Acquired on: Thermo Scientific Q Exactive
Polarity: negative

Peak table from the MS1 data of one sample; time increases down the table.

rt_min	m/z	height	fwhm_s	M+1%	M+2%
2.53	594.241	2.2e5	6	35	-
2.53	329.086	2.1e5	6	-	-
2.53	377.176	1.8e5	4	-	-
2.53	491.184	1.3e5	6	-	-
2.54	389.176	1.5e5	3	-	-
2.54	349.205	2.2e5	6	-	-
2.54	241.181	1.4e5	6	-	-
2.55	216.106	7.9e5	6	13	-
2.55	247.170	5.8e5	8	15	-
2.55	276.029	1.2e5	5	-	-
2.56	179.038	9.1e5	23	-	-
2.56	329.154	3.0e5	6	-	-
2.56	119.050	2.6e5	7	-	-
2.56	270.112	1.7e5	5	-	-
2.56	252.884	1.4e5	6	-	-
2.56	128.035	1.2e5	56	-	-
2.56	251.165	1.2e5	6	-	-
2.56	85.029	3.7e5	53	-	-
2.56	222.091	3.0e5	5	-	-
2.56	357.150	2.7e5	4	-	-
2.56	165.894	2.6e5	3	-	-
2.56	148.062	2.3e5	15	-	-
2.56	269.118	2.2e5	3	-	-
2.56	191.108	1.8e5	19	-	-
2.56	448.042	1.6e5	3	-	-
2.56	167.108	1.6e5	4	-	-
2.56	178.051	1.2e5	3	-	-
2.57	91.022	4.5e5	6	-	-
2.57	467.244	3.7e5	6	29	-
2.57	542.242	3.2e5	4	-	-
2.57	163.896	3.0e5	4	-	-
2.57	403.190	3.0e5	10	-	-
2.57	317.130	2.3e5	6	-	-
2.57	343.149	2.3e5	8	-	-
2.57	274.098	1.8e5	3	-	-
2.57	150.002	1.6e5	54	-	-
2.57	152.035	1.5e5	47	-	-
2.57	199.061	1.4e5	3	-	-
2.57	215.129	1.4e5	3	-	-
2.57	229.144	1.3e5	3	-	-
2.57	407.222	1.3e5	3	-	-
2.57	137.036	1.2e5	5	-	-
2.57	231.160	1.2e5	5	-	-
2.57	301.166	4.6e5	5	-	-
2.57	264.138	2.4e5	5	-	-
2.57	187.134	2.2e5	5	-	-
2.57	209.155	2.2e5	3	-	-
2.57	367.212	2.1e5	6	-	-
2.57	254.882	2.0e5	2	-	-
2.57	120.017	1.6e5	30	-	-
2.57	299.026	1.5e5	3	-	-
2.57	345.186	1.5e5	4	-	-
2.57	122.022	1.2e5	6	-	-
2.58	420.296	8.3e5	4	24	-
2.58	357.301	7.2e5	5	-	-
2.58	253.144	5.4e5	5	-	-
2.58	221.154	4.5e5	6	-	-
2.58	246.992	4.3e5	5	-	-
2.58	494.258	4.1e5	7	-	-
2.58	115.921	3.6e5	14	-	-
2.58	396.087	2.6e5	3	-	-
2.58	417.594	2.5e5	5	-	-
2.58	96.977	2.5e5	58	-	-
2.58	253.087	2.5e5	5	-	-
2.58	144.975	2.3e5	17	-	-
2.58	335.223	1.5e5	5	-	-
2.58	281.176	1.4e5	8	-	-
2.58	445.042	4.6e5	3	-	-
2.58	401.291	3.6e5	6	-	-
2.58	182.825	2.5e5	3	-	-
2.58	269.139	2.3e5	4	-	-
2.58	159.102	2.2e5	4	-	-
2.58	147.012	2.2e5	7	-	-
2.58	417.600	2.2e5	4	-	-
2.58	336.192	2.0e5	5	-	-
2.58	227.165	2.0e5	4	-	-
2.58	415.690	1.9e5	5	-	-
2.58	297.620	1.9e5	2	-	-
2.58	225.149	1.7e5	5	-	-
2.58	468.159	1.4e5	3	-	-
2.58	333.206	1.2e5	7	-	-
2.59	413.018	7.3e5	4	-	-
2.59	361.187	7.2e5	4	33	-
2.59	437.289	7.1e5	5	-	-
2.59	447.041	5.0e5	3	-	-
2.59	393.279	4.4e5	5	41	56
2.59	359.165	3.7e5	5	-	-
2.59	371.065	2.6e5	4	-	-
2.59	296.608	1.9e5	2	-	-
2.59	428.112	1.7e5	6	-	-
2.59	659.546	7.4e5	5	47	-
2.59	390.546	5.8e5	6	-	-
2.59	483.368	4.3e5	4	22	-
2.59	585.510	4.2e5	7	-	-
2.59	667.533	3.8e5	4	-	-
2.59	405.207	2.7e5	5	-	-
2.59	217.144	2.6e5	4	-	-
2.59	287.140	2.3e5	2	-	-
2.59	417.052	2.1e5	4	-	-
2.59	282.096	1.8e5	4	-	-
2.59	511.292	1.6e5	4	-	-
2.59	166.062	1.6e5	5	-	-
2.59	447.311	1.5e5	2	-	-
2.59	80.012	1.5e5	2	-	-
2.60	164.035	2.4e5	14	-	-
2.60	94.030	2.2e5	4	-	-
2.60	663.368	2.1e5	2	-	-
2.60	475.328	1.8e5	6	-	-
2.60	687.578	1.7e5	3	-	-
2.60	285.065	1.7e5	2	-	-
2.60	226.145	1.5e5	2	-	-
2.60	415.016	7.5e5	4	-	-
2.60	372.275	7.2e5	6	30	-
2.60	180.842	5.2e5	7	-	-
2.60	289.101	4.7e5	6	18	-
2.60	501.415	3.1e5	3	-	-
2.60	311.222	2.7e5	7	-	-
2.60	459.331	2.5e5	4	-	-
2.60	237.149	2.4e5	6	-	-
2.60	359.047	2.4e5	5	-	-
2.60	166.051	2.0e5	6	-	-
2.60	358.304	1.9e5	4	-	-
2.60	345.149	1.4e5	5	-	-
2.61	267.090	6.5e5	16	-	-
2.61	488.403	5.1e5	4	-	-
2.61	178.844	4.7e5	7	-	-
2.61	349.167	3.3e5	6	-	-
2.61	188.035	2.8e5	7	-	-
2.61	414.022	1.9e5	1	-	-
2.61	586.513	1.9e5	3	-	-
2.61	532.275	1.9e5	4	-	-
2.61	228.160	1.6e5	5	-	-
2.61	554.315	9.2e5	6	46	-
2.61	299.080	8.7e5	6	9	-
2.61	259.075	4.4e5	3	-	-
2.61	250.001	4.0e5	7	-	-
2.61	91.022	2.6e5	2	-	-
2.61	447.063	1.9e5	5	-	-
2.61	96.009	1.7e5	19	-	-
2.62	719.567	4.1e5	4	38	-
2.62	390.054	3.8e5	5	-	-
2.62	569.336	3.7e5	4	52	-
2.62	416.019	2.0e5	1	-	-
2.62	123.056	2.0e5	17	-	-
2.62	97.450	1.8e5	4	-	-
2.62	390.048	7.2e5	6	-	-
2.62	510.289	5.8e5	5	-	-
2.62	463.116	4.7e5	4	-	-
2.62	429.195	4.4e5	5	-	-
2.62	215.015	3.8e5	10	-	-
2.62	304.614	3.6e5	6	-	-
2.62	529.256	3.4e5	3	-	-
2.62	382.196	2.9e5	5	-	-
2.63	531.272	7.5e5	6	-	-
2.63	203.094	6.5e5	5	-	-
2.63	461.118	5.3e5	4	-	-
2.63	161.009	5.0e5	6	-	-
2.63	509.289	4.8e5	6	-	-
2.63	213.149	3.8e5	7	-	-
2.63	204.086	3.7e5	4	-	-
2.63	242.056	2.8e5	7	-	-
2.63	80.893	2.6e5	10	-	-
2.63	438.295	2.0e5	5	-	-
2.63	451.205	1.9e5	4	-	-
2.63	117.019	7.9e5	6	-	-
2.63	255.103	5.1e5	7	-	-
2.63	86.025	3.5e5	166	-	-
2.63	130.944	2.6e5	6	-	-
2.63	193.052	2.1e5	5	-	-
2.63	269.248	2.1e5	2	-	-
2.63	229.144	1.9e5	2	-	-
2.63	239.180	1.7e5	5	-	-
2.64	200.075	8.1e5	5	-	-
2.64	297.047	4.9e5	6	-	-
2.64	121.031	2.2e5	30	-	-
2.64	489.306	2.1e5	6	-	-
2.64	306.127	2.1e5	5	-	-
2.64	243.196	2.1e5	3	-	-
2.64	224.137	1.9e5	3	-	-
2.64	250.993	1.7e5	5	-	-
2.64	227.129	1.6e5	5	-	-
2.64	315.058	1.6e5	3	-	-
2.64	616.294	1.5e5	3	-	-
2.64	225.031	1.3e5	5	-	-
2.64	83.025	7.2e5	2	-	-
2.64	145.087	5.1e5	6	-	-
2.64	76.970	4.6e5	55	-	-
2.64	83.014	4.6e5	9	-	-
2.64	494.126	3.8e5	6	-	-
2.64	127.004	3.3e5	6	-	-
2.64	84.009	2.3e5	17	-	-
2.64	621.400	2.2e5	1	-	-
2.64	118.041	2.1e5	11	-	-
2.64	226.145	1.7e5	2	-	-
2.64	92.025	1.7e5	20	-	-
2.64	299.201	1.7e5	3	-	-
2.64	125.036	1.5e5	15	-	-
2.64	224.129	1.4e5	3	-	-
2.65	432.304	5.5e5	5	-	-
2.65	269.610	5.4e5	4	-	-
2.65	72.009	4.0e5	164	-	-
2.65	109.041	3.3e5	16	-	-
2.65	473.556	2.1e5	6	-	-
2.65	82.030	1.9e5	4	-	-
2.65	107.036	1.7e5	3	-	-
2.65	173.118	1.7e5	5	-	-
2.65	344.157	1.6e5	6	-	-
2.65	277.145	1.3e5	2	-	-
2.65	803.494	9.2e5	4	59	17
2.65	479.110	2.0e5	4	-	-
2.65	497.180	1.5e5	3	-	-
2.65	771.505	1.4e5	2	-	-
2.65	333.228	1.4e5	5	-	-
2.65	95.952	1.2e5	2	-	-
2.66	85.029	5.2e5	14	-	-
2.66	145.051	4.2e5	6	-	-
2.66	363.265	2.0e5	3	-	-
2.66	156.998	2.0e5	16	-	-
2.66	483.273	1.8e5	5	-	-
2.66	97.029	1.7e5	6	-	-
2.66	180.038	1.7e5	6	-	-
2.66	237.092	1.6e5	8	-	-
2.66	212.129	1.5e5	5	-	-
2.66	456.202	1.5e5	3	-	-
2.66	149.061	8.3e5	5	-	-
2.66	459.202	7.9e5	6	21	-
2.66	449.173	7.8e5	5	33	-
2.66	87.045	7.5e5	169	-	-
2.66	313.119	7.2e5	6	-	-
2.66	133.066	5.6e5	5	-	-
2.66	371.281	3.4e5	6	-	-
2.66	260.083	3.3e5	6	-	-
2.66	434.276	2.0e5	4	-	-
2.66	215.092	2.0e5	6	-	-
2.66	453.203	1.9e5	4	-	-
2.66	228.205	1.6e5	6	-	-
2.67	476.192	8.8e5	5	35	-
2.67	397.186	4.4e5	5	32	-
2.67	336.160	4.0e5	7	-	-
2.67	472.888	3.5e5	5	-	-
2.67	156.001	3.1e5	55	-	-
2.67	429.011	2.8e5	4	-	-
2.67	199.134	2.5e5	10	-	-
2.67	305.120	2.5e5	5	-	-
2.67	475.196	2.4e5	3	-	-
2.67	82.041	2.1e5	5	-	-
2.67	641.211	1.8e5	6	-	-
2.67	473.539	1.8e5	4	-	-
2.67	347.244	1.8e5	2	-	-
2.67	556.331	1.8e5	3	-	-
2.67	114.020	1.7e5	62	-	-
2.67	887.421	4.7e5	3	52	-
2.67	461.348	4.7e5	5	26	-
2.67	473.548	3.5e5	4	-	-
2.67	141.092	3.2e5	12	-	-
2.67	375.202	1.7e5	2	-	-
2.67	180.033	1.7e5	5	-	-
2.67	285.207	1.7e5	8	-	-
2.67	477.113	1.4e5	4	-	-
2.67	171.066	1.2e5	17	-	-
2.68	827.400	8.1e5	5	55	25
2.68	476.226	6.5e5	5	-	-
2.68	315.254	2.9e5	9	-	-
2.68	451.170	2.7e5	4	-	-
2.68	120.067	2.2e5	14	-	-
2.68	351.218	2.2e5	17	-	-
2.68	455.220	2.1e5	5	-	-
2.68	431.009	1.9e5	5	-	-
2.68	185.082	1.6e5	16	-	-
2.68	117.056	1.4e5	6	-	-
2.68	234.098	1.3e5	13	-	-
2.68	130.087	1.3e5	10	-	-
2.68	72.993	1.3e5	15	-	-
2.68	335.152	1.2e5	8	-	-
2.68	208.044	7.4e5	5	-	-
2.68	262.620	5.0e5	8	-	-
2.68	126.017	4.8e5	6	-	-
2.68	269.212	4.5e5	6	-	-
2.68	188.075	4.2e5	5	-	-
2.68	453.221	2.3e5	4	-	-
2.68	436.292	2.0e5	4	-	-
2.68	848.382	1.9e5	5	-	-
2.68	267.072	1.6e5	7	-	-
2.68	202.051	1.4e5	5	-	-
2.68	263.130	1.4e5	6	-	-
2.69	667.190	5.5e5	7	32	-
2.69	373.296	4.8e5	5	27	-
2.69	305.096	4.6e5	5	-	-
2.69	217.042	3.7e5	5	-	-
2.69	373.045	2.7e5	4	-	-
2.69	343.248	2.6e5	5	-	-
2.69	264.008	2.3e5	9	-	-
2.69	251.201	1.9e5	5	-	-
2.69	127.076	1.7e5	7	-	-
2.69	314.123	1.4e5	5	-	-
2.69	128.035	1.3e5	8	-	-
2.69	423.688	6.9e5	6	44	-
2.69	165.055	2.1e5	5	-	-
2.69	337.168	2.1e5	2	-	-
2.69	422.679	1.9e5	4	70	-
2.69	127.040	1.7e5	13	-	-
2.69	219.102	1.6e5	4	-	-
2.69	412.081	1.5e5	5	-	-
2.69	132.045	1.4e5	7	-	-
2.69	406.244	1.4e5	5	-	-
2.69	376.114	1.2e5	4	-	-
2.70	107.050	3.2e5	8	-	-
2.70	162.056	2.7e5	5	-	-
2.70	155.071	2.0e5	15	-	-
2.70	160.083	1.6e5	2	-	-
2.70	385.178	1.5e5	5	-	-
2.70	263.122	1.5e5	5	-	-
2.70	186.103	1.5e5	17	-	-
2.70	148.063	1.3e5	2	-	-
2.70	229.181	1.3e5	5	-	-
2.70	445.186	6.3e5	5	25	-
2.70	445.200	5.8e5	6	-	-
2.70	467.103	1.9e5	4	-	-
2.70	465.105	1.7e5	5	-	-
2.70	510.126	1.4e5	7	-	-
2.70	435.323	1.2e5	2	-	-
2.71	329.097	4.1e5	6	-	-
2.71	254.058	1.4e5	5	-	-
2.71	156.005	1.3e5	35	-	-
2.71	217.012	1.2e5	10	-	-
2.71	135.045	7.0e5	12	-	-
2.71	151.040	3.9e5	15	-	-
2.71	201.113	2.2e5	6	-	-
2.71	150.002	1.4e5	19	-	-
2.71	336.661	1.2e5	10	-	-
2.72	359.207	1.6e5	7	-	-
2.72	448.174	1.6e5	5	-	-
2.72	268.080	1.3e5	8	-	-
2.72	355.149	1.2e5	6	-	-
2.72	503.208	1.3e5	4	-	-
2.72	111.020	1.3e5	9	-	-
2.73	131.071	1.9e5	8	-	-
2.73	120.020	1.2e5	14	-	-
2.73	509.123	5.0e5	7	-	-
2.73	329.190	2.6e5	6	-	-
2.73	146.966	2.5e5	9	-	-
2.73	265.633	1.9e5	6	-	-
2.73	329.599	1.4e5	5	-	-
2.74	594.241	3.6e5	6	34	-
2.74	136.040	2.5e5	9	-	-
2.74	307.112	1.5e5	8	-	-
2.74	252.884	1.3e5	8	-	-
2.75	297.614	2.5e5	6	-	-
2.75	299.119	2.3e5	6	-	-
2.75	149.009	1.8e5	5	-	-
2.75	198.113	1.6e5	6	-	-
2.75	431.337	1.2e5	6	-	-
2.75	93.034	3.6e5	13	-	-
2.75	405.286	2.6e5	6	25	-
2.75	172.958	2.3e5	14	-	-
2.75	166.040	2.1e5	5	-	-
2.76	237.077	7.7e5	5	14	-
2.76	491.358	2.9e5	5	28	-
2.76	455.316	1.3e5	5	-	-
2.76	519.202	1.3e5	7	-	-
2.76	231.992	3.0e5	7	-	-
2.76	226.061	1.5e5	5	-	-
2.77	95.980	3.6e5	61	-	-
2.77	137.024	3.4e5	9	-	-
2.77	175.025	2.4e5	7	-	-
2.77	385.093	1.8e5	7	-	-
2.77	113.024	1.8e5	17	-	-
2.77	363.147	1.6e5	10	-	-
2.77	533.217	1.2e5	5	-	-
2.78	461.312	2.0e5	7	-	-
2.79	345.192	1.2e5	8	-	-
2.79	403.306	7.9e5	5	29	-
2.79	488.247	2.8e5	5	-	-
2.79	160.077	2.2e5	5	-	-
2.79	577.374	1.7e5	7	36	-
2.79	505.187	1.4e5	5	-	-
2.79	277.156	1.2e5	5	-	-
2.79	153.076	1.2e5	6	-	-
2.80	421.259	7.1e5	5	-	-
2.80	478.227	2.5e5	5	-	-
2.80	448.216	1.9e5	4	34	-
2.80	188.905	1.8e5	12	-	-
2.80	481.281	1.4e5	6	-	-
2.80	466.302	1.3e5	5	-	-
2.80	550.245	1.3e5	5	-	-
2.80	81.046	3.4e5	17	-	-
2.80	215.165	1.9e5	7	-	-
2.80	108.022	1.8e5	9	-	-
2.80	241.039	1.3e5	5	-	-
2.80	110.025	1.3e5	12	-	-
2.81	313.238	2.5e5	5	24	-
2.81	264.073	1.8e5	6	-	-
2.81	141.021	1.8e5	18	-	-
2.81	422.263	2.0e5	6	-	-
2.81	490.263	1.2e5	7	-	-
2.82	265.127	2.8e5	6	-	-
2.82	174.059	2.2e5	6	-	-
2.82	122.025	1.5e5	23	-	-
2.82	518.285	1.8e5	5	-	-
2.82	175.124	1.8e5	16	-	-
